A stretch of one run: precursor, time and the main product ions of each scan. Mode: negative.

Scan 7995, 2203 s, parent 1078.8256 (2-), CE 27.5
mz,intensity
316.947,100
248.961,88
384.935,56
330.965,42
180.974,34
452.925,27
1307.845,22
1489.896,21
552.020,21
276.603,18
648.102,17
456.980,16
262.976,16
482.258,16
404.034,16
219.734,13
186.741,10
149.595,10

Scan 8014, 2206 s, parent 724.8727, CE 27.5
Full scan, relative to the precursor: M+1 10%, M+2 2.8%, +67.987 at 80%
mz,intensity
248.962,100
112.987,92
91.977,75
180.975,38
403.486,29
377.227,25
59.896,25
65.099,23
89.899,20

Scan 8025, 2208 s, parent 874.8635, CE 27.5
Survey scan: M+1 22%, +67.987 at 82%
mz,intensity
91.976,100
248.960,65
112.987,61
421.885,50
189.814,49
312.750,49
76.974,47
238.733,47
126.854,46
272.083,44
96.080,39
72.887,38

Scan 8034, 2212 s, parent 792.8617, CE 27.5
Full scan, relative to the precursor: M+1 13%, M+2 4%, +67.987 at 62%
mz,intensity
91.973,100
91.979,92
112.987,77
528.269,45
558.831,45
640.315,45
409.993,42
186.158,39
75.915,38

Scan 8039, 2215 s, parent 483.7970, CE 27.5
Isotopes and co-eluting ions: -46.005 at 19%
mz,intensity
91.976,100
227.141,37
180.007,37
213.186,35
89.056,33
80.893,32
104.141,31

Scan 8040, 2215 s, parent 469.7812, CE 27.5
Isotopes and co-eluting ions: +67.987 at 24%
mz,intensity
91.975,100
189.063,51
143.962,47
366.077,41

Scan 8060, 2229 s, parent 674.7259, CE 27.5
mz,intensity
91.978,100
581.428,42
211.192,31
193.782,30

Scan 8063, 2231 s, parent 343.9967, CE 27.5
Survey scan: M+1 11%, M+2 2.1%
mz,intensity
300.006,100
343.997,79
256.015,65
103.922,27
91.974,22
247.298,20
185.910,19
308.727,19
91.978,18
57.013,16
95.099,15

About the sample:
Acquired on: Thermo Q Exactive Orbitrap
Run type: pooled QC
Sample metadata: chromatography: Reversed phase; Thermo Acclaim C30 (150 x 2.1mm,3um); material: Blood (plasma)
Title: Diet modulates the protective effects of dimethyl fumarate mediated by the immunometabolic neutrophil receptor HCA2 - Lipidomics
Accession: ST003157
